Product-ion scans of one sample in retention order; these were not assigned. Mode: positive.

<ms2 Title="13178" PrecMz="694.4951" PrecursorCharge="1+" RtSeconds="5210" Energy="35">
<mz>663.397 607.359</mz>
<intensity>100 5</intensity>
</ms2>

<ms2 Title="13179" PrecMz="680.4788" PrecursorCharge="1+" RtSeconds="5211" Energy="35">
<mz>663.336 653.894 637.738 607.459 605.583 620.854 635.298 567.429 399.727 417.732 469.411 652.870 594.383 548.573 575.535 652.154 537.416 479.519</mz>
<intensity>100 23 23 14 14 13 13 11 11 10 10 9 8 8 8 8 8 7</intensity>
</ms2>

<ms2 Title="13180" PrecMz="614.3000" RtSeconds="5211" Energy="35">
<mz>595.461 596.467 353.187 577.630 543.810 567.658 572.765 509.283 442.247 565.630 597.412 581.184 554.520 269.186 568.550 585.555 571.834 557.738</mz>
<intensity>100 100 41 40 39 38 38 29 28 28 26 25 23 19 19 17 17 16</intensity>
</ms2>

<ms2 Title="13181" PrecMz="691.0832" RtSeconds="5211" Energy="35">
<mz>673.567 672.560 573.743 658.507 589.654 683.035 681.400 419.274 591.473 283.011 611.570 462.384 654.994 656.019 645.151 525.359 637.438 667.621</mz>
<intensity>100 85 34 33 26 25 24 23 21 20 20 19 18 16 16 16 15 15</intensity>
</ms2>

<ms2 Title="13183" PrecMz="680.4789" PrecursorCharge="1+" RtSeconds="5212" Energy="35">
<mz>662.871 663.721 640.637 635.006 399.234 533.509 435.658 651.014 381.011 467.385 313.221 590.561 332.346 439.400 624.622 413.460 477.284 419.250</mz>
<intensity>100 69 52 39 39 37 26 26 25 25 20 20 20 20 19 19 18 18</intensity>
</ms2>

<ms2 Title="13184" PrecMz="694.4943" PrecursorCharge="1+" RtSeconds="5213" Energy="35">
<mz>663.391 607.432 676.345</mz>
<intensity>100 6 2</intensity>
</ms2>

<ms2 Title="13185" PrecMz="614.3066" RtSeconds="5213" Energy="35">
<mz>596.466 595.698 567.898 553.468 571.051 546.245 311.108 483.346 569.841 307.374 581.506 505.775 519.615 525.445 381.294 509.165 357.337 293.208</mz>
<intensity>100 96 44 33 29 25 24 23 22 20 19 18 18 18 17 17 16 14</intensity>
</ms2>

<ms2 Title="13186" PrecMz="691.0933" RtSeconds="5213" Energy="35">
<mz>672.447 673.502 643.561 645.585 428.342 669.567 298.365 289.299 655.399 627.278 352.296 557.957 380.996 631.960 358.079 595.294 340.384 243.174</mz>
<intensity>100 30 30 16 15 15 13 13 12 12 12 11 10 10 10 9 9 9</intensity>
</ms2>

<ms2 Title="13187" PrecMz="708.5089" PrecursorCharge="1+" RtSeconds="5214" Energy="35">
<mz>663.405 664.435 608.408 607.303 691.547 690.806</mz>
<intensity>100 80 11 10 6 3</intensity>
</ms2>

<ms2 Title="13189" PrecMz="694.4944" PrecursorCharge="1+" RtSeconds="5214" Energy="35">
<mz>663.472 607.353</mz>
<intensity>100 7</intensity>
</ms2>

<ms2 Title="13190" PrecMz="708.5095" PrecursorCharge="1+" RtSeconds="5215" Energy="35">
<mz>663.483 607.442 690.052</mz>
<intensity>100 19 5</intensity>
</ms2>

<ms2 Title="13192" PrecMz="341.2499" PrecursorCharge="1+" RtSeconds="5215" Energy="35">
<mz>325.302 307.318 249.245 301.161 323.665 247.253 109.032 123.135 137.154 175.041 120.968 149.147</mz>
<intensity>100 6 4 4 3 3 3 3 2 2 2 2</intensity>
</ms2>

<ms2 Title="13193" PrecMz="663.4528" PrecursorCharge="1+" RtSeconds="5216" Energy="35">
<mz>608.376 609.361 552.370 553.376 607.348 551.402 647.757 646.930 497.442 496.365 495.393</mz>
<intensity>100 73 38 32 14 12 5 5 5 4 2</intensity>
</ms2>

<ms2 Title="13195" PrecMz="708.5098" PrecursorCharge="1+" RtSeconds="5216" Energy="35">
<mz>663.410 607.430 689.889</mz>
<intensity>100 16 2</intensity>
</ms2>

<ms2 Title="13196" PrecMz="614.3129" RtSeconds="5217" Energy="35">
<mz>595.435 596.400 509.339 597.571 569.809 553.548 567.812 584.245 581.604 311.231 367.209 579.579 573.316 525.270 576.100 463.340 533.189 439.513</mz>
<intensity>100 83 43 38 37 36 32 32 30 30 27 26 25 25 22 21 20 20</intensity>
</ms2>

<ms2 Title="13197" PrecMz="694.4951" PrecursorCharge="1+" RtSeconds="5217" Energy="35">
<mz>664.373 663.411 608.351 676.993 607.353 677.605</mz>
<intensity>100 54 8 4 3 3</intensity>
</ms2>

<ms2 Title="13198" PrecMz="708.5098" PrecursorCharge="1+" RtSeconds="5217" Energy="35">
<mz>663.447 664.408 607.406 608.415 691.462</mz>
<intensity>100 77 23 16 8</intensity>
</ms2>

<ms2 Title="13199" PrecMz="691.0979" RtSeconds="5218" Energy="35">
<mz>672.683 673.690 655.102 406.929 612.525 631.657 633.610 645.461 630.456 560.913 303.667 646.765 637.380 463.560 304.828 623.033 649.632 334.198</mz>
<intensity>100 42 34 15 14 12 11 11 11 10 10 9 8 8 7 7 7 6</intensity>
</ms2>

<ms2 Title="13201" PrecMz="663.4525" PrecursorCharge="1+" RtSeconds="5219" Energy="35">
<mz>607.353 551.316 495.313</mz>
<intensity>100 53 7</intensity>
</ms2>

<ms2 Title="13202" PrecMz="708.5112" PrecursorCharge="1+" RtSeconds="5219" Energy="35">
<mz>663.435 607.483</mz>
<intensity>100 17</intensity>
</ms2>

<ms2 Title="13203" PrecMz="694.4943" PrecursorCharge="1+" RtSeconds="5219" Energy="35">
<mz>664.545 663.395 608.526 677.247 607.449</mz>
<intensity>100 58 9 6 4</intensity>
</ms2>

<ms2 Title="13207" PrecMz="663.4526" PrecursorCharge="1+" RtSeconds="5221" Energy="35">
<mz>607.387 551.338 495.326</mz>
<intensity>100 50 7</intensity>
</ms2>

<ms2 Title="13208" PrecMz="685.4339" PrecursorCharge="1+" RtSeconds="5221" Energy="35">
<mz>666.865 649.252 667.670 641.483 657.563 671.871 455.536 668.397 640.454 307.106 626.181 477.464 325.685 402.883 583.120 269.274 429.826 535.803</mz>
<intensity>100 53 43 40 37 35 34 32 27 26 24 20 20 19 19 18 18 17</intensity>
</ms2>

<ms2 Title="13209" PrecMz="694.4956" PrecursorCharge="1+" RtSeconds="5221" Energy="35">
<mz>664.467 663.405 607.401 608.419 677.027 678.004</mz>
<intensity>100 93 7 5 5 3</intensity>
</ms2>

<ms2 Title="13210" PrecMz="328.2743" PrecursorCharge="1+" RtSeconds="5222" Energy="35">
<mz>310.355 309.220 250.317 282.351 249.234 228.189 128.963 292.257 213.128 142.877 214.208 97.103 227.100 110.944 129.924 169.113 156.142 144.113</mz>
<intensity>100 33 7 7 7 6 6 6 5 5 5 4 4 4 4 3 3 3</intensity>
</ms2>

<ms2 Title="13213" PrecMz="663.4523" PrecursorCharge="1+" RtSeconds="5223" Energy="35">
<mz>607.390 551.300 495.438</mz>
<intensity>100 53 7</intensity>
</ms2>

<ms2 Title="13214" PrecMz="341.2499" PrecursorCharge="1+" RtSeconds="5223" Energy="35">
<mz>323.277 247.293 135.058 121.116 305.270 173.077 245.258 187.096 299.243 149.190 157.083</mz>
<intensity>100 11 5 4 4 3 3 3 2 2 2</intensity>
</ms2>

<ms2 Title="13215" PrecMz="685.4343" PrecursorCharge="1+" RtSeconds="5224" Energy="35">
<mz>667.219 481.899 513.314 511.244 606.418 339.407 639.482 551.267 627.482 636.598 625.551 571.704 553.826 577.289 638.291 398.328 479.414 526.329</mz>
<intensity>100 28 25 25 18 17 17 15 14 13 13 12 12 12 12 11 11 11</intensity>
</ms2>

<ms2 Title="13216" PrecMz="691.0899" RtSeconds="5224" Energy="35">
<mz>672.606 631.616 673.775 649.261 646.367 644.318 365.250 435.207 655.701 236.928 280.142 439.275 603.585 630.530 479.129 571.634 547.500 663.026</mz>
<intensity>100 65 48 40 34 32 23 23 23 22 22 22 22 21 21 21 20 20</intensity>
</ms2>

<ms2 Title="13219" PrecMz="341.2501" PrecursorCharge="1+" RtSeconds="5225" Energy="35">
<mz>323.272 247.292 135.079 121.017 305.256 149.113 245.126 157.133 173.062</mz>
<intensity>100 8 5 4 4 3 3 2 2</intensity>
</ms2>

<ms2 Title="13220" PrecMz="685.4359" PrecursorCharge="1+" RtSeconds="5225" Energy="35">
<mz>667.478 666.527 639.074 532.690 627.850 455.265 629.961 551.400 326.071 607.735 643.956 675.745 650.683 617.226 624.366 295.337 499.551 643.083</mz>
<intensity>100 91 78 55 44 43 42 39 36 33 33 28 26 24 24 23 21 19</intensity>
</ms2>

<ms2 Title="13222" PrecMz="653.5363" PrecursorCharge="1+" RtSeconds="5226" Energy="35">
<mz>635.630 634.939 323.337 389.338 431.422 403.345 578.652 265.215 433.245 443.440 401.447 406.165 507.488 359.053 637.517 406.986 639.584 460.523</mz>
<intensity>100 15 8 7 5 5 4 3 3 3 3 2 2 2 2 2 2 2</intensity>
</ms2>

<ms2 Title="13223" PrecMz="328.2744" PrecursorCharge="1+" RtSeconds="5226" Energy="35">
<mz>310.295 309.323 282.349 214.207 249.235 250.288 228.141 292.361 143.094 129.034 130.062 213.195 311.321 197.078 110.957</mz>
<intensity>100 20 6 6 5 5 4 4 4 3 3 2 2 2 2</intensity>
</ms2>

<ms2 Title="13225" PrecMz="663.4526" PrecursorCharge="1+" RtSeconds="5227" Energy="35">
<mz>607.397 608.343 551.315 552.421 495.304 496.353</mz>
<intensity>100 51 40 28 5 3</intensity>
</ms2>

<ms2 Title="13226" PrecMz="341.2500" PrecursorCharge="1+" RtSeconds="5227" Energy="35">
<mz>323.216 247.280 121.081 135.148 305.319 173.038 299.201 149.134 187.105 245.234 157.081</mz>
<intensity>100 8 5 5 4 3 3 3 2 2 2</intensity>
</ms2>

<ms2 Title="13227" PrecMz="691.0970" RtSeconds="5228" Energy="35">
<mz>673.342 672.470 655.077 674.354 648.811 329.080 653.649 663.614 579.217 338.051 516.739 445.379 644.900 587.561 367.166 667.975 659.469 547.225</mz>
<intensity>100 38 23 19 16 15 14 13 13 12 12 12 11 11 11 11 11 10</intensity>
</ms2>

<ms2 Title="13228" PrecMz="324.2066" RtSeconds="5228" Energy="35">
<mz>268.171 212.168</mz>
<intensity>100 3</intensity>
</ms2>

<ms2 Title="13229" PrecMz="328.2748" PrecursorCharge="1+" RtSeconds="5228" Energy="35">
<mz>310.284 309.371 282.255 214.182 292.270 228.165 250.260 213.132 129.132 249.162 154.902 95.024 227.147 142.946 97.062 184.184</mz>
<intensity>100 15 6 6 5 5 5 4 4 4 4 3 3 3 2 2</intensity>
</ms2>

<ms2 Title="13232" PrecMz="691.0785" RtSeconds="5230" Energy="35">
<mz>672.564 673.748 644.956 654.930 681.670 368.906 655.647 517.255 676.834 652.467 618.378 465.413 403.433 631.517 397.056 630.225 561.721 405.122</mz>
<intensity>100 96 77 40 25 24 22 22 21 20 18 18 16 16 15 13 13 13</intensity>
</ms2>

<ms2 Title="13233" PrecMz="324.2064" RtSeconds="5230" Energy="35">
<mz>268.173 212.151 306.063</mz>
<intensity>100 3 3</intensity>
</ms2>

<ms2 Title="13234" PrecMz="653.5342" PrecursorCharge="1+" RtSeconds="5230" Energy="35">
<mz>635.603 634.908 443.484 403.348 323.297 636.386 367.074 363.993 389.262 607.476 593.713 327.275 383.402 265.292 452.393 579.396 589.483 463.444</mz>
<intensity>100 20 8 5 5 5 3 3 3 3 3 2 2 2 2 2 2 2</intensity>
</ms2>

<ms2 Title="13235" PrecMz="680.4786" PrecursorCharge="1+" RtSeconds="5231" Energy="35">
<mz>663.764 664.619 431.069 401.763 626.921 430.235 646.636 622.684 311.684 669.628 524.591 433.253 618.121 673.182 638.068 655.280 618.746 525.681</mz>
<intensity>100 52 33 31 30 30 30 24 20 18 18 18 16 16 16 15 14 13</intensity>
</ms2>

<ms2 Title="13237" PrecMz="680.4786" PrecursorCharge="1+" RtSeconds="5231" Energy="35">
<mz>661.965 662.782 425.522 591.870 324.260 621.260 312.687 620.435 494.695 536.510 566.299 496.030 634.264 652.115 475.085 462.233 409.853 605.582</mz>
<intensity>100 92 71 64 64 62 58 57 54 52 48 44 43 37 37 36 35 32</intensity>
</ms2>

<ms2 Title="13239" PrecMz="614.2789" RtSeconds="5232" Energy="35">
<mz>595.879 596.749 568.381 526.404 567.516 573.218 554.565 577.445 319.348 509.503 441.393 327.297 312.710 467.345 556.407 449.239 511.315 483.437</mz>
<intensity>100 32 16 16 15 14 10 10 10 9 9 8 8 8 8 7 7 7</intensity>
</ms2>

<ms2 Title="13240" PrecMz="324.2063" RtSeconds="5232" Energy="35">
<mz>268.178 212.056</mz>
<intensity>100 3</intensity>
</ms2>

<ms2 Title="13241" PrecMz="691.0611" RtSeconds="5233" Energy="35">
<mz>672.560 673.473 674.401 647.990 524.562 658.563 580.339 654.589 431.085 475.583 630.823 656.742 631.496 660.270 629.539 518.545 633.305 681.800</mz>
<intensity>100 79 40 37 36 32 31 30 28 25 25 25 25 24 23 22 22 20</intensity>
</ms2>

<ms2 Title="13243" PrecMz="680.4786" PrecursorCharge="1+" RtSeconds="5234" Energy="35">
<mz>661.910 648.427 663.606 634.403 569.989 622.262 620.633 662.754 509.415 477.460 547.543 463.556 651.567 636.908 550.286 561.488 618.665 583.503</mz>
<intensity>100 44 38 34 32 29 27 27 23 20 20 19 18 18 17 17 17 16</intensity>
</ms2>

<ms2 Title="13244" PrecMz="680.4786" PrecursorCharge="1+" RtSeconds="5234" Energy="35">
<mz>663.535 664.262 662.924 639.874 621.521 337.317 635.095 645.367 664.887 585.638 605.588 652.135 606.940 469.249 465.211 508.668 609.134 583.638</mz>
<intensity>100 49 38 36 33 31 28 25 25 20 19 19 16 16 15 15 14 13</intensity>
</ms2>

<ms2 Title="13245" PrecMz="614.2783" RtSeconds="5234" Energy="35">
<mz>596.487 595.506 605.602 567.422 597.365 568.306 427.398 544.643 481.242 581.743 463.334 555.304 590.278 572.519 539.477 578.691 398.224 529.632</mz>
<intensity>100 60 35 31 25 22 20 20 16 16 15 14 14 14 14 13 11 11</intensity>
</ms2>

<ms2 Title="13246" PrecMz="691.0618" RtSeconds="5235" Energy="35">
<mz>672.608 673.625 644.373 608.406 563.819 618.036 654.191 615.000 677.655 327.290 603.257 453.148 661.527 627.593 579.203 659.457 395.043 519.171</mz>
<intensity>100 82 29 29 25 18 17 14 14 13 13 12 12 11 11 11 10 10</intensity>
</ms2>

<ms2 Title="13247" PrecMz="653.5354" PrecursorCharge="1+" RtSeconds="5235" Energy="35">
<mz>635.676 634.758 406.925 593.495 383.448 323.378 611.770 265.253 621.444 549.610 385.353 616.273 219.114 365.338 595.595 636.635 565.981 617.290</mz>
<intensity>100 14 5 4 4 4 4 3 3 3 3 3 3 3 2 2 2 2</intensity>
</ms2>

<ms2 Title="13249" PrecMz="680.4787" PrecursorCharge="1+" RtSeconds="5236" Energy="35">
<mz>662.000 662.655 634.189 559.131 550.895 670.780 623.706 448.523 572.431 496.017 609.635 381.327 567.430 649.548 509.938 387.197 637.653 663.657</mz>
<intensity>100 50 28 16 15 14 13 13 13 13 12 12 11 11 10 10 10 10</intensity>
</ms2>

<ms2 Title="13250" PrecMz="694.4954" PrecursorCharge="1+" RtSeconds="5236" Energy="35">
<mz>663.358 607.364</mz>
<intensity>100 8</intensity>
</ms2>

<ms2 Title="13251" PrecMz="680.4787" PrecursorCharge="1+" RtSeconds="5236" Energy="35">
<mz>663.560 658.309 621.655 493.267 638.151 643.400 640.153 579.658 619.613 399.461 476.861 551.464 623.210 662.517 467.353 607.284 651.088 649.709</mz>
<intensity>100 32 30 25 23 17 16 15 14 14 14 14 14 13 12 12 11 10</intensity>
</ms2>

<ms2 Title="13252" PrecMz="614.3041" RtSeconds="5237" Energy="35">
<mz>595.517 596.427 597.327 567.414 565.188 579.341 587.036 440.479 446.154 390.924 578.531 554.867 478.496 533.290 577.555 585.669 379.402 573.332</mz>
<intensity>100 57 28 26 23 15 14 13 13 12 12 12 12 11 10 10 10 10</intensity>
</ms2>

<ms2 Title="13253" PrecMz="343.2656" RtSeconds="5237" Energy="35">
<mz>325.369 307.269 314.388 123.124 301.338 109.010 315.291 111.135 151.094 174.963 334.029</mz>
<intensity>100 9 7 5 4 4 3 3 2 2 2</intensity>
</ms2>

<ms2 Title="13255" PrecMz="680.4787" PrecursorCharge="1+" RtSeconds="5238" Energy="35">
<mz>662.803 663.650 649.706 407.361 660.702 672.743 621.107 431.741 430.731 345.424 534.405 645.511 373.031 636.124 593.614 664.743 493.291 579.620</mz>
<intensity>100 61 28 28 23 23 22 20 20 19 19 18 18 18 18 17 16 15</intensity>
</ms2>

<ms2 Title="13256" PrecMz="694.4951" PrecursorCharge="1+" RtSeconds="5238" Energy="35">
<mz>663.455 607.344</mz>
<intensity>100 7</intensity>
</ms2>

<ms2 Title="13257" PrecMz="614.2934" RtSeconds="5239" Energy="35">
<mz>596.260 595.524 553.208 578.422 495.419 569.523 567.695 587.341 597.646 585.541 572.958 568.538 602.821 539.425 533.550 554.498 369.445 430.415</mz>
<intensity>100 49 25 24 21 18 17 17 17 17 16 16 16 15 15 15 14 13</intensity>
</ms2>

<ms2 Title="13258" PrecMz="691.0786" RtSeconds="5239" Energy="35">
<mz>673.536 672.512 645.015 630.959 472.395 603.398 633.488 431.273 680.381 380.470 681.616 365.188 459.495 609.585 385.466 495.734 439.493 285.358</mz>
<intensity>100 92 22 22 20 17 17 16 16 15 14 14 13 12 12 12 12 12</intensity>
</ms2>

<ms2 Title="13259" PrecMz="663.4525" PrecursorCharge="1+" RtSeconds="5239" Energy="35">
<mz>608.427 609.388 552.402 553.410 607.721 551.577 496.442 647.625</mz>
<intensity>100 59 40 25 21 10 7 5</intensity>
</ms2>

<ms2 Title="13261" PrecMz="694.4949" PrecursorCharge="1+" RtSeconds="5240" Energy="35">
<mz>663.409 607.396</mz>
<intensity>100 7</intensity>
</ms2>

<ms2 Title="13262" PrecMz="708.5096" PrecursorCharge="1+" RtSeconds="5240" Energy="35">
<mz>663.391 607.377 690.476</mz>
<intensity>100 14 4</intensity>
</ms2>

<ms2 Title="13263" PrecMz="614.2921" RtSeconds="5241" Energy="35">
<mz>595.420 605.731 597.827 596.294 557.075 599.248 597.179 577.521 579.301 551.770 553.774 581.703 568.732 480.795 521.371 561.236 385.056 483.292</mz>
<intensity>100 67 55 52 43 36 34 33 33 33 33 32 32 30 29 28 28 26</intensity>
</ms2>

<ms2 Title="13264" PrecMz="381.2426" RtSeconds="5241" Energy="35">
<mz>363.293 321.300 323.269 335.270 371.443 339.656 337.164</mz>
<intensity>100 4 4 4 3 3 2</intensity>
</ms2>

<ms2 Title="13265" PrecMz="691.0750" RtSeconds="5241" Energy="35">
<mz>672.579 673.469 623.188 631.480 630.520 472.560 655.414 645.312 550.929 637.485 379.242 437.484 535.105 667.973 662.817 266.948 456.222 522.071</mz>
<intensity>100 85 25 24 23 23 23 19 19 18 17 17 16 16 15 15 15 15</intensity>
</ms2>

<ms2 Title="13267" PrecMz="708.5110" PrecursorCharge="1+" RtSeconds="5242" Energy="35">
<mz>663.370 607.418 690.757 684.988</mz>
<intensity>100 16 2 2</intensity>
</ms2>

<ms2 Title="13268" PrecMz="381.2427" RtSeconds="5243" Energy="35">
<mz>363.335 345.423 307.300 335.285 340.110 323.400 349.131 337.104 339.264 321.286 293.087 316.807</mz>
<intensity>100 4 3 3 3 3 3 2 2 2 2 2</intensity>
</ms2>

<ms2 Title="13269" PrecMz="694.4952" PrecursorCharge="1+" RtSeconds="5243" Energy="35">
<mz>664.393 663.414 608.524 607.271 677.206 665.028</mz>
<intensity>100 59 6 5 3 2</intensity>
</ms2>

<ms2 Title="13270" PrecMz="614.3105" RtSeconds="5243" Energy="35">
<mz>596.641 595.575 553.357 572.725 552.370 367.334 425.712 568.559 532.465 565.247 539.587 587.492 579.205 581.554 591.393 535.435 387.437 312.271</mz>
<intensity>100 43 22 19 15 15 14 12 12 11 11 10 10 9 9 9 8 8</intensity>
</ms2>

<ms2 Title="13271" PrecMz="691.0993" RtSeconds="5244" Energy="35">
<mz>672.507 673.648 622.986 671.764 616.446 655.480 603.942 676.938 644.464 427.239 662.406 311.243 650.335 299.328 352.817 373.042 666.630 606.815</mz>
<intensity>100 83 44 41 38 37 35 30 30 30 27 24 24 23 22 21 21 21</intensity>
</ms2>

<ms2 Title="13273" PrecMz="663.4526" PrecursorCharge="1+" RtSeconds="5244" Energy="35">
<mz>607.353 551.309 495.358</mz>
<intensity>100 52 6</intensity>
</ms2>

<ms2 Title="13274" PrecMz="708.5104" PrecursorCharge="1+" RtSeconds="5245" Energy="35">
<mz>663.403 607.408 690.016 690.911</mz>
<intensity>100 17 4 2</intensity>
</ms2>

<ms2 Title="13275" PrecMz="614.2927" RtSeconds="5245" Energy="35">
<mz>595.499 567.505 596.543 553.460 572.667 293.217 495.433 568.493 439.309 581.591 597.299 402.307 510.575 385.363 536.045 395.264 606.446 502.726</mz>
<intensity>100 58 55 48 34 33 31 28 23 19 18 17 17 16 16 15 14 14</intensity>
</ms2>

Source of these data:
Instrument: LTQ-FT (Thermo Fisher Scientific)
This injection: blank or medium control
Project: LC-MS analysis of parsley
